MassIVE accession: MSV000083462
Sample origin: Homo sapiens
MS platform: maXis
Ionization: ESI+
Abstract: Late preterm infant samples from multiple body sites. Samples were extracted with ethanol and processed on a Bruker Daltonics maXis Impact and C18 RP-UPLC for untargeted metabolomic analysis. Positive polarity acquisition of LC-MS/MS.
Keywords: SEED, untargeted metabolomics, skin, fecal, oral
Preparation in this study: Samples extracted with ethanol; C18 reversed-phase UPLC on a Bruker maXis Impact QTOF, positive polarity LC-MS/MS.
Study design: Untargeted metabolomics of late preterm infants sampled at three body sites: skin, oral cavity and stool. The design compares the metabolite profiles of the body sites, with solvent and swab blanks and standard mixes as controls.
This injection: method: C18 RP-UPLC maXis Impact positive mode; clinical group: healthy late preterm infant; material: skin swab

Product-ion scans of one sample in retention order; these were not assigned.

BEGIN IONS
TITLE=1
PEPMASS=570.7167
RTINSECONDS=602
570.7173 100
249.0643 10
204.0950 7
203.0954 7
283.2837 6
233.0702 5
END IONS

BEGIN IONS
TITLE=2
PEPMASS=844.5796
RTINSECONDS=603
844.5820 100
117.0916 3
337.1090 3
END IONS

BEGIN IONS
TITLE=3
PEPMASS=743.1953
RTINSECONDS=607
117.0928 100
409.2709 88
438.2885 68
175.1369 59
737.5109 57
496.3229 53
380.2451 49
525.3488 45
679.4685 45
664.0502 43
447.2961 43
END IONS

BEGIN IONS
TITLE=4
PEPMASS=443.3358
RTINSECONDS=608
443.3366 100
441.3200 5
END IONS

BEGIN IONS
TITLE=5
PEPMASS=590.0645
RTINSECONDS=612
590.0659 100
174.0730 5
203.0944 3
209.0345 3
232.1171 3
249.0663 3
559.0204 2
447.2936 2
541.2689 2
155.0618 2
309.0965 2
175.0704 2
END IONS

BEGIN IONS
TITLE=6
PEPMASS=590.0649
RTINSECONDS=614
590.0654 100
117.0909 3
174.0732 3
559.0242 3
232.1115 2
467.3058 2
247.0522 2
563.3785 2
233.1177 2
313.1983 2
154.0567 2
END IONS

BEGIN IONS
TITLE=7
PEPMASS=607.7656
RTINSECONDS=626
117.0923 100
389.2477 83
174.0756 82
505.3409 76
605.4340 63
155.0785 60
156.0789 51
525.3434 50
409.2699 47
447.2921 45
438.2907 44
262.1367 44
251.0605 42
563.3787 42
203.0929 41
380.7473 41
END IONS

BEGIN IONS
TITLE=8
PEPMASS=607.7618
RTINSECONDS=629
232.1140 100
203.0966 85
174.0754 65
155.0791 57
539.2698 51
81.0325 49
END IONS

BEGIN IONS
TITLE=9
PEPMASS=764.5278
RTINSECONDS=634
764.5256 100
232.1155 13
438.2968 9
261.1344 9
467.3063 6
117.0921 5
END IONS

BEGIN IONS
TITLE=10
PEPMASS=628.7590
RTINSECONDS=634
628.7604 100
447.2894 5
625.0261 3
215.1475 3
625.3939 3
621.4138 3
END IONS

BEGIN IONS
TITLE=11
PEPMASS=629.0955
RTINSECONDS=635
629.0930 100
174.0757 4
203.0954 4
286.8861 4
447.2881 3
268.8797 3
621.4169 3
351.2182 2
155.0809 2
389.2558 2
END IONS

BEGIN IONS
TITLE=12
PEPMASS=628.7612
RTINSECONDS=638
628.7587 100
621.4262 3
447.2964 2
286.8870 2
174.0712 2
261.1337 2
505.3283 2
203.0923 1
157.1086 1
380.2520 1
175.0746 1
262.1320 1
290.1569 1
563.3702 1
389.2475 1
379.2411 1
438.2899 1
99.0808 1
467.3117 1
215.1501 1
232.1132 1
622.4177 1
357.2064 1
625.0445 1
END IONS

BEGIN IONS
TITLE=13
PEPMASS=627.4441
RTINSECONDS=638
624.0358 100
625.0362 17
232.1167 9
447.2970 8
560.0216 7
623.0355 6
389.2505 6
542.0156 6
380.2531 5
155.0777 5
621.4188 5
204.0860 5
563.3749 5
479.9995 4
233.1129 4
624.3914 4
409.2711 4
174.0754 4
175.1335 4
623.9302 4
554.3685 4
622.0330 4
477.9988 3
117.0910 3
393.9835 3
438.2929 3
539.2581 3
448.2982 3
351.9763 3
203.0923 3
505.3320 3
262.1344 3
496.3342 3
414.9611 2
END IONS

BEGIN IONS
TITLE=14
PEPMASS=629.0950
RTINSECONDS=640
629.0936 100
389.2516 4
409.2659 2
563.3811 2
447.2953 2
621.4200 2
117.0933 2
505.3348 2
371.2428 1
496.3356 1
175.0707 1
99.0807 1
232.1122 1
233.1129 1
244.1669 1
203.0875 1
234.1099 1
545.3685 1
400.2632 1
251.0738 1
438.7936 1
313.2001 1
481.2162 1
438.2813 1
204.0902 1
215.1539 1
351.7366 1
END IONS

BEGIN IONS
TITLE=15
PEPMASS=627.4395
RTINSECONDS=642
624.0346 100
625.0384 21
542.0114 8
621.4323 6
560.0240 6
447.2976 6
624.3887 5
389.2418 5
233.1152 5
438.2910 5
467.8167 5
117.0936 5
477.9980 4
232.1141 4
174.0744 4
409.2582 4
261.1368 4
467.3078 4
203.0963 3
371.2404 3
623.0237 3
415.9779 3
554.3723 3
204.0981 3
540.0010 3
563.3433 3
409.7752 3
496.8382 2
END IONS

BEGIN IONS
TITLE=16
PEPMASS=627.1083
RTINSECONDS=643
624.0338 100
625.0377 14
623.0312 11
542.0094 8
447.2903 6
621.4199 5
174.0728 5
541.0047 5
505.3345 5
563.3787 4
560.0240 3
625.3084 3
623.3742 3
232.1152 3
624.3817 3
175.1344 3
380.2480 3
409.2664 3
117.0923 3
480.0003 3
477.9987 3
313.2037 2
389.2559 2
496.3298 2
249.0658 2
269.9429 2
438.7913 2
457.9910 2
467.3074 2
203.0959 2
307.1059 2
395.9856 2
480.9830 2
622.0183 2
204.0977 2
353.9581 2
END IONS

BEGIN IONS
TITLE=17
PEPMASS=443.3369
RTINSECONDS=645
443.3378 100
441.3146 10
315.0953 5
END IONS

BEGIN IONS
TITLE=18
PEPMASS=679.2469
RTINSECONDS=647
365.1375 100
337.1067 44
366.1412 29
338.1041 8
677.4108 5
290.8784 4
288.8827 3
252.8577 3
END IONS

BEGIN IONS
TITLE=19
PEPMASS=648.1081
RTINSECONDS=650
648.1072 100
337.1060 29
338.1113 6
447.2959 4
117.0917 4
389.2581 3
203.0924 3
621.4244 3
505.3226 3
232.1105 3
174.0718 2
409.2687 2
563.3802 2
380.2465 2
438.7986 2
99.0834 2
351.2280 2
371.2424 2
467.3116 2
409.7719 2
438.2756 2
204.0924 1
END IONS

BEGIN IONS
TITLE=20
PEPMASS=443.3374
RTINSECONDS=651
443.3373 100
441.3184 12
399.2346 5
END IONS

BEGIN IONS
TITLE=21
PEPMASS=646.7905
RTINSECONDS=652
337.1059 100
389.2515 34
447.2929 23
409.2690 21
563.3747 19
438.2873 17
175.1354 16
261.1358 15
621.4211 14
505.3275 14
203.0921 14
371.2401 13
525.3531 12
174.0751 12
232.1142 11
467.3020 10
338.1099 10
380.2536 10
554.3602 10
496.3320 10
438.7891 9
506.3368 8
564.3898 8
429.2925 8
380.7497 8
445.2833 8
155.0786 8
390.2646 7
117.0930 7
END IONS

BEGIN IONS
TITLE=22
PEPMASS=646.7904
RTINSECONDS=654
337.1057 100
389.2516 32
505.3381 32
467.3131 29
409.2693 28
563.3785 27
447.2925 25
621.4209 24
232.1129 23
380.2531 21
174.0741 19
390.2567 19
203.0954 18
342.2243 17
438.7896 16
438.2901 15
313.2014 14
331.2099 14
496.3276 14
467.8133 13
371.2444 13
525.8471 13
117.0921 12
380.7586 12
496.8170 11
233.1766 10
409.7702 10
564.3867 10
155.0793 10
175.1288 9
583.3899 9
END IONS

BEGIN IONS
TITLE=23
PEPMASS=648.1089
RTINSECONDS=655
648.1080 100
337.1053 14
621.4148 4
467.3083 3
563.3824 3
447.2967 3
389.2522 3
117.0940 3
409.2685 3
438.2930 2
496.3279 2
505.3356 2
232.1131 2
496.8368 2
203.0935 2
380.2434 2
525.3477 2
233.1746 2
448.2997 2
338.1133 1
174.0764 1
186.1260 1
155.0813 1
554.3777 1
438.7893 1
545.3660 1
331.2090 1
429.2802 1
497.3347 1
175.0715 1
506.3335 1
115.0772 1
603.4125 1
END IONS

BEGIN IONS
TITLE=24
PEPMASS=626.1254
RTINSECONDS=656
623.0320 100
624.0342 19
622.0310 10
541.0097 10
478.9931 4
540.0066 3
559.0213 3
477.9919 2
542.0021 2
623.3760 1
456.9882 1
393.9727 1
476.9962 1
558.0123 1
394.9666 1
624.3815 1
415.9697 1
416.9836 1
413.9775 1
END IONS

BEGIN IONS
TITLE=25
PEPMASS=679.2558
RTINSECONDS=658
365.1371 100
337.1067 51
366.1404 33
338.1113 9
288.8802 8
677.4144 8
367.1449 4
290.8791 3
END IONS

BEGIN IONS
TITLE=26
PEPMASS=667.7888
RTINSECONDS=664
667.7894 100
621.4167 4
174.0742 3
389.2510 3
342.2156 3
438.2846 3
409.2682 2
554.3723 2
371.2403 2
447.2860 2
563.3768 2
505.3359 2
554.8774 2
313.1986 2
503.3144 2
496.8236 2
467.3062 1
115.0737 1
445.2725 1
665.9683 1
END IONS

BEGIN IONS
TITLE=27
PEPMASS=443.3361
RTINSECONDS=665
443.3351 100
399.2377 7
441.3162 6
389.1603 5
END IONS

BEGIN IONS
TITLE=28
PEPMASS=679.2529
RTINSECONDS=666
365.1381 100
337.1082 44
366.1418 27
338.1150 7
677.4114 6
288.8843 6
270.8720 4
292.8753 3
252.8623 3
END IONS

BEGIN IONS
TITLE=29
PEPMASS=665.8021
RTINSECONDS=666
409.2680 100
563.3756 54
505.3353 54
447.2948 48
525.3561 45
438.2874 40
663.4751 39
380.2470 39
117.0895 35
438.7900 33
621.4128 32
496.3337 29
389.2525 28
351.2294 28
371.2456 26
467.3040 26
622.4235 25
661.4429 25
429.2867 24
313.1992 24
603.9238 24
157.1052 23
525.8558 22
496.8317 21
233.1797 21
215.1452 20
174.0734 18
458.3112 18
END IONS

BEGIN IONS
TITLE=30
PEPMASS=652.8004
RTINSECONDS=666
337.1069 100
338.1076 13
117.0918 10
175.1349 7
108.0870 7
505.3340 6
166.1303 5
87.0450 5
339.1136 5
389.2539 4
99.0807 4
137.1060 4
447.2915 4
157.1038 4
157.1289 4
563.3860 4
233.1739 3
649.4533 3
186.1247 3
649.1129 3
448.2938 3
END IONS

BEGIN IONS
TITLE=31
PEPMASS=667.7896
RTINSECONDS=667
667.7888 100
409.2677 4
467.3079 4
438.2877 3
505.3378 3
447.2957 3
380.2484 3
389.2525 2
621.4174 2
438.7909 2
563.3810 2
351.2255 2
175.1345 2
322.2083 2
467.8179 2
448.2981 2
117.0919 2
496.3267 2
186.1235 2
99.0801 2
622.4236 2
496.8240 1
371.2463 1
554.3794 1
506.3318 1
313.1950 1
409.7632 1
342.2213 1
365.1410 1
525.3504 1
END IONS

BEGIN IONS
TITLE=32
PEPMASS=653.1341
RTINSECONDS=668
337.1073 100
338.1093 28
137.1084 12
117.0927 10
175.1358 9
108.0883 8
389.2513 7
99.0817 7
563.3771 5
157.1209 5
447.2937 5
505.3401 5
621.4230 4
115.0782 4
487.3290 4
371.2391 3
255.1551 3
545.3704 3
233.1728 3
END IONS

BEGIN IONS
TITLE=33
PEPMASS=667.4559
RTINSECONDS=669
667.4534 100
409.2664 5
563.3721 4
380.2478 4
438.2836 4
389.2529 4
467.3102 3
447.2938 3
505.3328 3
525.3499 3
621.4191 2
313.1986 2
438.7910 2
467.8116 2
175.1348 2
117.0917 2
496.3260 2
564.3814 2
203.0935 2
409.7665 2
351.2249 1
622.4199 1
174.0753 1
503.3216 1
157.1179 1
331.2089 1
448.3012 1
155.0812 1
186.1270 1
END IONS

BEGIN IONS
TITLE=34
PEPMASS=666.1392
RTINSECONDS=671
467.3117 100
409.2686 93
447.2892 66
505.3358 62
380.2502 62
389.2538 59
438.2898 51
621.4249 48
496.3321 35
663.4647 34
371.2409 32
496.8333 31
117.0906 29
203.0947 29
622.4177 27
448.2956 27
563.3762 27
525.8484 26
233.1725 26
174.0747 25
351.2281 25
351.7274 23
438.7899 22
331.2086 22
390.2565 22
175.1328 21
467.8156 21
157.1029 21
380.7480 20
215.1437 19
429.2813 19
232.1180 19
END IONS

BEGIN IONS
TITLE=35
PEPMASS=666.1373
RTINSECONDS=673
447.2946 100
409.2675 97
389.2543 96
554.3746 86
621.4141 83
505.3338 83
467.3068 78
438.2902 77
380.2456 76
117.0925 69
203.0940 55
467.8135 54
496.3328 52
525.8585 51
342.2184 50
663.4708 44
563.3683 43
115.0767 42
232.1136 42
186.1270 38
496.8384 38
525.3467 36
174.0727 35
313.1956 34
448.2975 34
380.7448 33
371.2406 32
155.0792 31
331.2076 31
351.2239 31
157.1237 30
438.7912 29
END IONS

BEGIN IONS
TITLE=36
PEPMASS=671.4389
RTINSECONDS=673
668.1237 100
668.4568 70
667.7897 68
668.7925 21
667.4531 6
669.1300 5
286.8859 5
669.4424 3
268.8682 2
669.9368 2
668.0460 2
667.6859 2
288.8797 2
423.1905 2
655.3670 2
667.9261 1
337.0997 1
175.0771 1
365.1416 1
307.1107 1
668.0026 1
247.0423 1
447.2998 1
290.1660 1
END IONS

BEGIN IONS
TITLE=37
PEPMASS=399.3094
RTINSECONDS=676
399.3116 100
352.6774 12
115.9649 11
353.6782 9
353.1812 6
116.9704 5
105.0346 5
397.2952 4
149.9885 4
159.9679 4
END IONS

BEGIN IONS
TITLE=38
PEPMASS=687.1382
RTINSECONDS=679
687.1364 100
467.3101 6
337.1082 6
438.2816 4
409.2699 4
679.4711 4
380.7451 4
447.2887 4
496.8327 4
466.2945 4
389.2402 4
505.3330 4
END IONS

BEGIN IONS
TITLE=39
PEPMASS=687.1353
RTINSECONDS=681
687.1365 100
447.2929 5
337.1001 4
438.2888 4
409.2668 4
467.3079 4
679.4658 4
621.4178 3
117.0922 3
380.2528 3
505.3365 3
389.2531 3
496.3257 3
409.7740 3
468.3129 2
215.1508 2
387.2399 2
467.8236 2
438.7911 2
351.7313 2
175.1357 2
249.0655 2
680.4530 2
203.0940 2
END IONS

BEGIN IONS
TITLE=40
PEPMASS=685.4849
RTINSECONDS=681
380.2462 100
438.2912 96
563.3820 95
525.3539 90
157.1046 83
621.4186 73
244.1668 65
337.1093 61
467.8025 56
622.4247 55
583.9050 53
350.2241 53
186.1244 51
389.2542 46
117.0956 42
233.1752 42
505.3347 42
232.1095 42
496.8245 40
174.0740 39
409.2704 39
679.4749 39
END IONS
